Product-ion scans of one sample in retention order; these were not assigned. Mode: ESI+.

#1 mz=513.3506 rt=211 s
#1 (129.0570 72)
#2 (149.0979 79)
#3 (157.0907 93)
#4 (173.0787 73)
#5 (184.0912 75)
#6 (223.1324 100)
#7 (235.0057 82)
#8 (300.9156 76)
#9 (343.1480 75)
#10 (396.1493 79)
#11 (422.6843 78)
#12 (498.2664 81)
#13 (498.3825 79)
#14 (499.2521 78)

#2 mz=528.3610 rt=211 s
#1 (127.0324 6)
#2 (127.0840 6)
#3 (155.1064 7)
#4 (217.1017 14)
#5 (305.6884 6)
#6 (420.0003 7)
#7 (425.9025 7)
#8 (431.2382 6)
#9 (485.3542 42)
#10 (486.3571 14)
#11 (511.3341 8)
#12 (525.2883 8)
#13 (525.3551 7)
#14 (528.3606 100)

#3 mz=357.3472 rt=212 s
#1 (159.1102 5)
#2 (171.0033 5)
#3 (199.1304 6)
#4 (224.0339 6)
#5 (224.0757 6)
#6 (254.2455 7)
#7 (268.2624 100)
#8 (269.2652 13)
#9 (272.1732 7)
#10 (331.3012 5)
#11 (334.1673 5)
#12 (355.1900 7)
#13 (355.2772 24)
#14 (357.3454 37)

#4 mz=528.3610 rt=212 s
#1 (187.0571 4)
#2 (217.1074 5)
#3 (219.1839 5)
#4 (257.1735 7)
#5 (277.0378 5)
#6 (387.1592 4)
#7 (447.1958 4)
#8 (485.3544 23)
#9 (486.3603 20)
#10 (493.2841 4)
#11 (509.2269 7)
#12 (525.2271 6)
#13 (526.3543 7)
#14 (528.3604 100)

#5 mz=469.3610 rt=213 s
#1 (107.0806 8)
#2 (171.1346 8)
#3 (176.0870 8)
#4 (189.0906 8)
#5 (195.1456 9)
#6 (229.1509 9)
#7 (248.0761 10)
#8 (289.2170 8)
#9 (295.1740 10)
#10 (308.1743 8)
#11 (333.2002 8)
#12 (353.2005 9)
#13 (387.2667 8)
#14 (469.3548 100)

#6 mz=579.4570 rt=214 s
#1 (176.1254 12)
#2 (220.1533 23)
#3 (225.2187 15)
#4 (235.2032 10)
#5 (253.2173 19)
#6 (254.2457 100)
#7 (255.2499 23)
#8 (293.2213 17)
#9 (296.2041 10)
#10 (326.2173 46)
#11 (342.2977 13)
#12 (570.3600 10)
#13 (577.3070 11)
#14 (579.4595 98)

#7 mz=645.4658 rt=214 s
#1 (163.1116 4)
#2 (192.0632 5)
#3 (203.0023 5)
#4 (247.2148 4)
#5 (288.9125 5)
#6 (315.1920 6)
#7 (353.2048 8)
#8 (357.1652 5)
#9 (357.2019 6)
#10 (454.2861 4)
#11 (493.1493 5)
#12 (493.4035 4)
#13 (643.2891 6)
#14 (645.4665 100)

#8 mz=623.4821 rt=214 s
#1 (114.0898 17)
#2 (220.1533 17)
#3 (254.2459 71)
#4 (255.2536 17)
#5 (264.1804 26)
#6 (311.2190 47)
#7 (312.2230 16)
#8 (315.1888 62)
#9 (333.2001 100)
#10 (334.2066 23)
#11 (337.2434 30)
#12 (338.2529 17)
#13 (370.2416 55)
#14 (623.4836 94)

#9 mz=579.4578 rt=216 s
#1 (95.0878 16)
#2 (123.1200 11)
#3 (155.1412 14)
#4 (220.1618 15)
#5 (225.2219 22)
#6 (235.2082 24)
#7 (253.2138 73)
#8 (254.2484 41)
#9 (271.2253 18)
#10 (311.2130 10)
#11 (326.2150 24)
#12 (327.2151 11)
#13 (577.3231 12)
#14 (579.4582 100)

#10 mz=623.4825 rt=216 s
#1 (132.1069 13)
#2 (176.1282 12)
#3 (220.1542 25)
#4 (221.1552 11)
#5 (254.2455 57)
#6 (311.2159 25)
#7 (315.1891 42)
#8 (316.1900 22)
#9 (333.2037 100)
#10 (334.2034 19)
#11 (335.2137 17)
#12 (337.2334 34)
#13 (370.2440 26)
#14 (623.4839 48)

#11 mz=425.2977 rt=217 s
#1 (132.0588 10)
#2 (146.1020 9)
#3 (159.1127 9)
#4 (163.1498 9)
#5 (229.1209 10)
#6 (261.1594 9)
#7 (284.1892 9)
#8 (319.7124 9)
#9 (338.1266 10)
#10 (376.1887 9)
#11 (378.2413 9)
#12 (423.2077 17)
#13 (423.2360 25)
#14 (425.2979 100)

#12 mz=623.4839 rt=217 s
#1 (220.1565 9)
#2 (254.2480 20)
#3 (311.2161 14)
#4 (315.1891 56)
#5 (316.1933 15)
#6 (331.1823 7)
#7 (333.2001 100)
#8 (334.2034 33)
#9 (335.1522 9)
#10 (335.2224 12)
#11 (337.2368 27)
#12 (370.2476 10)
#13 (566.4188 11)
#14 (623.4826 18)

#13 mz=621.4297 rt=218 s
#1 (105.0719 5)
#2 (133.0992 5)
#3 (189.1318 5)
#4 (311.2167 21)
#5 (315.1896 36)
#6 (316.1910 6)
#7 (331.1530 6)
#8 (331.1889 6)
#9 (333.2003 100)
#10 (333.2686 5)
#11 (334.2049 20)
#12 (341.1931 5)
#13 (430.3542 5)
#14 (601.4001 6)

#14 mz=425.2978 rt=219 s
#1 (140.9615 9)
#2 (142.9344 9)
#3 (171.1465 9)
#4 (238.1311 8)
#5 (246.9772 9)
#6 (273.3205 8)
#7 (281.1076 9)
#8 (327.2383 8)
#9 (347.0449 8)
#10 (349.1950 13)
#11 (369.2878 8)
#12 (392.2374 8)
#13 (397.1522 8)
#14 (425.2981 100)

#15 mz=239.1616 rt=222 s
#1 (109.1026 9)
#2 (124.1219 9)
#3 (124.9926 7)
#4 (155.1411 13)
#5 (162.9712 22)
#6 (177.1636 7)
#7 (180.9829 8)
#8 (192.9555 7)
#9 (192.9804 7)
#10 (193.0605 7)
#11 (195.9194 7)
#12 (225.1108 8)
#13 (226.1153 11)
#14 (239.1602 100)

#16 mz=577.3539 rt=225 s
#1 (119.0874 8)
#2 (150.0472 7)
#3 (169.1061 9)
#4 (180.0976 10)
#5 (256.1119 7)
#6 (325.2127 7)
#7 (399.8419 8)
#8 (437.1980 12)
#9 (447.3307 9)
#10 (463.2425 7)
#11 (519.1875 8)
#12 (574.3077 9)
#13 (575.3760 13)
#14 (577.3529 100)

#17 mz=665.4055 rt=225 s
#1 (186.1600 10)
#2 (255.1191 9)
#3 (333.2056 9)
#4 (334.1929 8)
#5 (358.1816 8)
#6 (427.0945 9)
#7 (437.1895 14)
#8 (438.2018 9)
#9 (455.1096 10)
#10 (634.4214 9)
#11 (644.3254 9)
#12 (662.3524 10)
#13 (663.4147 9)
#14 (665.4040 100)

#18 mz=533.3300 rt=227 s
#1 (95.0858 8)
#2 (119.0830 6)
#3 (123.1194 6)
#4 (134.9702 8)
#5 (181.0524 7)
#6 (185.1556 7)
#7 (197.1107 6)
#8 (220.1043 7)
#9 (251.1451 6)
#10 (305.1278 6)
#11 (451.2751 6)
#12 (500.1374 7)
#13 (531.2975 11)
#14 (533.3278 100)

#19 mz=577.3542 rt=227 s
#1 (109.0981 9)
#2 (169.1216 7)
#3 (228.1007 6)
#4 (243.0797 6)
#5 (307.1830 6)
#6 (315.1524 7)
#7 (342.3189 6)
#8 (357.2067 6)
#9 (372.1964 6)
#10 (419.2351 7)
#11 (537.1534 6)
#12 (545.1724 6)
#13 (575.1949 6)
#14 (577.3535 100)

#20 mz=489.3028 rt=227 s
#1 (114.0635 9)
#2 (124.0797 8)
#3 (137.0988 8)
#4 (167.0676 8)
#5 (186.1600 8)
#6 (199.0968 8)
#7 (227.0679 8)
#8 (231.1044 7)
#9 (345.1908 8)
#10 (405.3126 9)
#11 (486.1888 8)
#12 (486.3460 9)
#13 (487.3184 11)
#14 (489.3031 100)

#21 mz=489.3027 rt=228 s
#1 (157.0981 8)
#2 (199.1669 8)
#3 (218.0979 7)
#4 (317.2083 8)
#5 (325.2233 8)
#6 (454.7739 8)
#7 (486.2587 10)
#8 (486.3375 13)
#9 (486.3853 7)
#10 (487.1544 8)
#11 (487.2589 16)
#12 (487.3006 8)
#13 (487.3416 10)
#14 (489.3022 100)

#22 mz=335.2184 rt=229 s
#1 (133.0623 8)
#2 (189.0276 7)
#3 (191.1791 7)
#4 (197.1285 7)
#5 (204.1381 6)
#6 (239.9094 7)
#7 (255.1758 12)
#8 (287.1560 8)
#9 (293.1599 6)
#10 (298.8990 7)
#11 (315.1935 10)
#12 (333.1457 11)
#13 (333.2025 52)
#14 (335.2184 100)

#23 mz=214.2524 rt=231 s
#1 (107.0868 7)
#2 (111.1186 6)
#3 (112.9418 6)
#4 (126.0651 7)
#5 (135.0349 6)
#6 (135.1156 6)
#7 (151.0092 7)
#8 (162.0736 8)
#9 (165.0159 7)
#10 (183.0879 7)
#11 (195.0983 7)
#12 (205.0662 7)
#13 (209.0873 7)
#14 (214.2518 100)

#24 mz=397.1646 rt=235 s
#1 (72.9710 14)
#2 (163.0761 13)
#3 (171.1152 14)
#4 (215.1016 15)
#5 (224.1353 13)
#6 (247.1311 14)
#7 (292.1727 13)
#8 (299.1954 24)
#9 (333.2027 17)
#10 (384.6666 14)
#11 (393.0023 16)
#12 (395.1824 16)
#13 (395.2231 21)
#14 (397.1673 100)

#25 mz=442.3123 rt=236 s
#1 (153.1299 6)
#2 (192.1491 5)
#3 (216.1129 6)
#4 (260.9924 7)
#5 (312.2972 5)
#6 (321.1021 6)
#7 (332.6886 6)
#8 (343.1924 7)
#9 (375.1706 6)
#10 (379.1401 6)
#11 (409.2390 6)
#12 (409.3055 6)
#13 (410.2080 6)
#14 (442.3131 100)

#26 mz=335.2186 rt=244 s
#1 (115.0391 8)
#2 (169.0258 7)
#3 (181.0871 7)
#4 (189.1699 8)
#5 (191.1817 7)
#6 (219.1014 8)
#7 (235.1327 14)
#8 (247.0396 7)
#9 (257.1512 7)
#10 (295.0714 7)
#11 (302.2184 9)
#12 (315.1946 12)
#13 (333.2020 65)
#14 (335.2193 100)

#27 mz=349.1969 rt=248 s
#1 (171.9940 8)
#2 (205.1190 10)
#3 (217.1559 8)
#4 (223.1272 23)
#5 (250.1278 8)
#6 (279.1665 9)
#7 (282.2068 11)
#8 (291.2035 9)
#9 (308.9721 8)
#10 (311.1256 9)
#11 (334.2080 8)
#12 (347.2204 11)
#13 (347.2528 12)
#14 (349.1978 100)

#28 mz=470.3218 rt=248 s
#1 (156.0748 11)
#2 (213.1565 12)
#3 (215.1370 10)
#4 (228.1213 100)
#5 (229.1227 11)
#6 (264.9624 10)
#7 (293.1129 10)
#8 (299.2690 10)
#9 (305.0588 10)
#10 (381.1700 10)
#11 (382.1537 11)
#12 (467.3443 30)
#13 (468.3512 17)
#14 (470.3148 23)

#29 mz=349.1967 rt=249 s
#1 (97.1012 6)
#2 (111.0799 6)
#3 (149.0202 6)
#4 (205.1193 6)
#5 (205.1490 9)
#6 (223.1292 19)
#7 (241.1381 6)
#8 (247.0835 6)
#9 (249.1181 7)
#10 (301.1435 6)
#11 (303.1535 6)
#12 (308.1676 7)
#13 (335.2271 6)
#14 (349.1976 100)

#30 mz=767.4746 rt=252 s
#1 (132.9867 10)
#2 (199.1697 9)
#3 (226.9539 6)
#4 (237.8946 7)
#5 (283.1667 6)
#6 (299.1677 6)
#7 (374.0994 6)
#8 (407.1980 5)
#9 (434.7205 5)
#10 (498.2163 6)
#11 (759.2797 5)
#12 (764.5536 6)
#13 (765.5886 5)
#14 (767.4766 100)

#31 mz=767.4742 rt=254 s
#1 (199.1677 3)
#2 (221.0559 2)
#3 (307.1409 3)
#4 (325.0294 2)
#5 (363.2503 2)
#6 (370.2711 2)
#7 (552.1180 2)
#8 (649.3766 2)
#9 (692.9347 3)
#10 (762.5239 2)
#11 (763.4894 3)
#12 (764.5480 2)
#13 (765.4167 2)
#14 (767.4751 100)

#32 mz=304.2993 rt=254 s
#1 (91.0520 5)
#2 (113.0052 5)
#3 (125.0949 5)
#4 (136.1162 9)
#5 (137.1127 10)
#6 (149.1318 5)
#7 (158.0074 6)
#8 (173.9726 6)
#9 (205.0804 5)
#10 (263.1378 8)
#11 (287.2335 5)
#12 (291.1630 5)
#13 (302.1258 5)
#14 (304.2990 100)

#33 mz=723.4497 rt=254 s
#1 (137.0987 3)
#2 (157.1031 3)
#3 (196.8089 3)
#4 (199.1683 3)
#5 (247.1208 3)
#6 (335.2195 3)
#7 (349.1901 3)
#8 (353.1518 3)
#9 (385.2014 3)
#10 (441.2099 3)
#11 (545.3115 3)
#12 (550.3237 3)
#13 (719.4910 8)
#14 (723.4480 100)

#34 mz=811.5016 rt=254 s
#1 (113.0201 6)
#2 (184.0802 6)
#3 (200.1821 6)
#4 (267.1596 5)
#5 (402.0893 5)
#6 (464.3308 5)
#7 (465.2319 5)
#8 (493.1911 5)
#9 (502.8424 6)
#10 (581.1718 5)
#11 (607.1147 5)
#12 (807.5549 8)
#13 (809.5733 5)
#14 (811.5020 100)

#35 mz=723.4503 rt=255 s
#1 (142.9390 1)
#2 (161.0946 1)
#3 (199.1691 2)
#4 (200.1716 1)
#5 (203.1016 1)
#6 (227.1998 1)
#7 (243.9462 1)
#8 (255.1063 1)
#9 (551.2993 1)
#10 (719.4932 2)
#11 (720.4974 2)
#12 (721.4589 1)
#13 (721.4993 1)
#14 (723.4488 100)

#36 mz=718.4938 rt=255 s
#1 (196.1701 9)
#2 (199.1675 100)
#3 (200.1675 20)
#4 (219.0956 9)
#5 (261.0757 8)
#6 (353.2043 10)
#7 (365.1230 9)
#8 (406.1584 8)
#9 (433.5142 8)
#10 (547.3027 9)
#11 (549.3113 8)
#12 (582.9583 10)
#13 (701.4763 24)
#14 (718.4918 72)

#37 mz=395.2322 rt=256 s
#1 (155.1436 14)
#2 (176.1055 9)
#3 (177.1079 9)
#4 (182.1144 8)
#5 (189.1673 8)
#6 (199.1689 19)
#7 (223.1442 8)
#8 (248.1483 9)
#9 (308.1954 9)
#10 (315.1761 10)
#11 (325.2880 9)
#12 (350.1215 9)
#13 (393.2138 18)
#14 (395.2307 100)

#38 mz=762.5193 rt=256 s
#1 (106.0452 16)
#2 (181.1139 12)
#3 (199.1691 100)
#4 (216.0805 14)
#5 (223.1501 13)
#6 (239.0225 15)
#7 (310.1516 17)
#8 (346.1888 13)
#9 (493.2223 11)
#10 (509.2135 12)
#11 (671.2861 12)
#12 (680.7246 13)
#13 (697.9579 12)
#14 (762.5202 76)

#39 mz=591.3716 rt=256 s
#1 (99.0763 1)
#2 (163.0838 1)
#3 (292.9455 1)
#4 (305.1632 1)
#5 (309.2029 1)
#6 (376.8531 1)
#7 (419.2248 2)
#8 (511.1332 1)
#9 (545.8605 1)
#10 (549.1530 1)
#11 (587.4119 1)
#12 (588.4211 1)
#13 (589.2657 2)
#14 (591.3714 100)

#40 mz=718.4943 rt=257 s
#1 (199.1691 100)
#2 (200.1698 24)
#3 (227.1819 8)
#4 (250.1369 9)
#5 (304.8712 9)
#6 (396.3315 8)
#7 (436.2453 9)
#8 (510.5485 8)
#9 (551.2758 8)
#10 (609.0048 8)
#11 (625.2411 8)
#12 (701.4777 11)
#13 (707.7883 8)
#14 (718.4921 96)

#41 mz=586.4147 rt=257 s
#1 (95.0897 6)
#2 (130.0765 5)
#3 (133.0874 9)
#4 (167.1063 7)
#5 (199.1689 100)
#6 (200.1719 7)
#7 (389.1021 6)
#8 (419.3020 8)
#9 (471.1407 6)
#10 (569.3906 41)
#11 (570.3920 13)
#12 (583.3484 10)
#13 (584.3364 6)
#14 (586.4142 69)

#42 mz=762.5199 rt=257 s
#1 (131.0771 15)
#2 (132.9867 16)
#3 (133.0849 31)
#4 (199.1701 72)
#5 (200.1729 17)
#6 (201.1747 23)
#7 (221.1372 16)
#8 (425.0199 15)
#9 (436.2536 16)
#10 (563.2339 16)
#11 (595.2572 16)
#12 (745.4972 23)
#13 (760.5561 16)
#14 (762.5218 100)

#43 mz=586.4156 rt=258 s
#1 (133.0857 4)
#2 (135.1552 3)
#3 (149.0614 3)
#4 (177.1133 4)
#5 (199.1689 100)
#6 (200.1721 18)
#7 (201.1754 4)
#8 (243.2018 3)
#9 (420.3104 3)
#10 (569.3887 25)
#11 (570.3976 13)
#12 (571.3924 6)
#13 (583.3507 4)
#14 (586.4146 45)

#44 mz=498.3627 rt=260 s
#1 (107.0848 4)
#2 (113.9000 4)
#3 (144.9856 4)
#4 (192.9638 4)
#5 (199.1688 100)
#6 (200.1726 15)
#7 (221.1342 6)
#8 (415.2094 4)
#9 (417.1583 5)
#10 (435.1820 6)
#11 (455.2797 4)
#12 (481.3357 29)
#13 (482.3392 10)
#14 (498.3618 32)

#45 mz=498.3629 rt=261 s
#1 (119.1004 4)
#2 (133.0850 4)
#3 (177.1115 5)
#4 (199.0351 4)
#5 (199.1685 100)
#6 (200.1720 23)
#7 (226.9540 5)
#8 (243.1978 4)
#9 (331.1691 5)
#10 (331.2459 4)
#11 (458.3380 4)
#12 (481.3374 26)
#13 (482.3434 17)
#14 (498.3653 26)

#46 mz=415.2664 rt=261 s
#1 (123.1217 3)
#2 (133.0602 3)
#3 (205.0921 5)
#4 (227.1430 4)
#5 (270.0597 4)
#6 (282.2801 4)
#7 (305.8521 3)
#8 (369.1732 4)
#9 (405.8739 4)
#10 (412.2500 4)
#11 (413.2387 3)
#12 (413.2791 4)
#13 (413.3297 6)
#14 (415.2668 100)

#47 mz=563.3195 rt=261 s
#1 (142.9438 9)
#2 (209.1565 14)
#3 (233.0723 9)
#4 (247.1305 9)
#5 (275.1993 8)
#6 (321.1305 10)
#7 (322.9341 8)
#8 (339.2562 9)
#9 (365.1487 9)
#10 (426.3422 9)
#11 (487.1813 9)
#12 (519.2817 10)
#13 (544.2900 9)
#14 (563.3186 100)

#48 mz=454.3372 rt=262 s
#1 (131.0930 7)
#2 (140.9992 7)
#3 (169.0621 6)
#4 (177.1265 6)
#5 (199.1690 100)
#6 (200.1703 14)
#7 (244.1110 7)
#8 (271.1137 6)
#9 (304.1730 6)
#10 (332.2528 7)
#11 (394.8707 7)
#12 (437.3092 20)
#13 (447.3011 8)
#14 (454.3376 13)

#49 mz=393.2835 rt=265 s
#1 (133.0899 6)
#2 (134.0698 7)
#3 (145.0310 6)
#4 (149.0223 7)
#5 (167.0341 8)
#6 (199.1698 100)
#7 (200.1700 18)
#8 (217.1584 7)
#9 (274.1897 7)
#10 (315.1911 7)
#11 (317.2048 11)
#12 (352.2473 9)
#13 (355.2645 7)
#14 (379.8725 9)

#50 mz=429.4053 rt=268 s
#1 (134.1182 5)
#2 (157.1030 2)
#3 (213.1239 2)
#4 (239.2377 2)
#5 (291.1085 2)
#6 (296.2952 60)
#7 (297.2981 21)
#8 (345.2411 2)
#9 (354.0910 2)
#10 (358.0945 2)
#11 (361.3181 2)
#12 (363.2425 2)
#13 (427.2320 2)
#14 (429.4036 100)

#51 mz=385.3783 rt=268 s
#1 (145.0309 4)
#2 (200.8979 5)
#3 (205.1231 5)
#4 (209.0353 5)
#5 (232.7894 5)
#6 (263.9680 5)
#7 (264.1880 6)
#8 (271.1511 5)
#9 (289.8535 5)
#10 (296.2932 100)
#11 (297.2984 20)
#12 (298.3052 8)
#13 (312.1348 6)
#14 (385.3773 61)

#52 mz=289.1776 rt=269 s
#1 (141.0890 8)
#2 (149.1294 6)
#3 (151.1438 6)
#4 (158.1176 6)
#5 (160.1293 6)
#6 (183.1634 7)
#7 (187.0273 7)
#8 (188.0793 10)
#9 (191.1213 6)
#10 (220.9318 8)
#11 (227.0971 6)
#12 (269.1053 6)
#13 (273.2188 12)
#14 (289.1782 100)

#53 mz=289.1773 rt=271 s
#1 (97.9779 9)
#2 (149.1263 7)
#3 (169.0802 6)
#4 (205.1148 7)
#5 (214.1248 6)
#6 (223.1412 7)
#7 (228.0887 7)
#8 (231.0681 6)
#9 (247.1460 7)
#10 (264.2336 6)
#11 (273.2208 6)
#12 (276.9750 6)
#13 (287.1662 6)
#14 (289.1766 100)

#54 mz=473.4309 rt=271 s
#1 (71.9325 8)
#2 (137.0988 7)
#3 (178.1473 14)
#4 (201.1662 7)
#5 (270.8582 7)
#6 (281.1730 7)
#7 (282.2825 15)
#8 (296.2932 72)
#9 (297.3027 11)
#10 (299.1470 7)
#11 (301.1365 7)
#12 (315.9160 8)
#13 (471.3652 8)
#14 (473.4307 100)

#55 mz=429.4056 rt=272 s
#1 (134.1172 7)
#2 (296.2948 89)
#3 (297.2979 17)
#4 (298.3000 3)
#5 (429.4054 100)

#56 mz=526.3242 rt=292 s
#1 (164.9597 5)
#2 (177.0259 4)
#3 (199.1445 5)
#4 (215.0870 4)
#5 (224.2128 5)
#6 (257.0811 4)
#7 (269.1446 4)
#8 (278.1455 4)
#9 (333.2073 4)
#10 (387.1847 5)
#11 (409.2046 4)
#12 (488.0997 4)
#13 (524.7485 5)
#14 (526.3238 100)

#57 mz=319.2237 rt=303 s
#1 (109.0586 7)
#2 (111.0882 8)
#3 (141.0678 7)
#4 (155.0915 6)
#5 (159.1102 6)
#6 (193.1684 7)
#7 (206.1251 7)
#8 (225.2213 7)
#9 (227.1398 8)
#10 (258.2782 10)
#11 (301.2211 7)
#12 (315.1963 8)
#13 (317.2056 11)
#14 (319.2246 100)

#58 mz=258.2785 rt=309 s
#1 (92.0919 4)
#2 (153.1667 3)
#3 (159.1136 4)
#4 (159.9826 3)
#5 (167.0394 3)
#6 (176.1425 4)
#7 (183.1122 4)
#8 (189.1837 4)
#9 (211.1371 4)
#10 (240.2746 5)
#11 (241.2741 4)
#12 (248.0737 4)
#13 (256.2658 11)
#14 (258.2787 100)

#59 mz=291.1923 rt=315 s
#1 (119.0831 12)
#2 (133.0990 11)
#3 (140.1121 8)
#4 (142.1194 11)
#5 (160.1323 16)
#6 (169.1243 7)
#7 (173.1276 9)
#8 (191.1545 7)
#9 (247.2009 10)
#10 (257.1898 14)
#11 (275.1992 36)
#12 (289.1260 12)
#13 (289.1747 12)
#14 (291.1942 100)

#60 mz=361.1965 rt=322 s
#1 (151.1463 10)
#2 (199.0632 7)
#3 (233.0753 8)
#4 (249.1118 8)
#5 (268.9814 7)
#6 (283.1635 8)
#7 (293.2076 100)
#8 (294.2093 18)
#9 (305.1668 10)
#10 (307.0297 8)
#11 (327.1739 8)
#12 (345.2306 7)
#13 (359.2123 28)
#14 (361.1939 10)

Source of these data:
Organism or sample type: Cyanobacteria
Mass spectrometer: maXis
Preparation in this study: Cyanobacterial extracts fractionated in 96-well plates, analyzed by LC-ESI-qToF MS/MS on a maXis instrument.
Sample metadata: method: LC-ESI-qToF MS/MS, maXis
Study: Cyanobacteria
MassIVE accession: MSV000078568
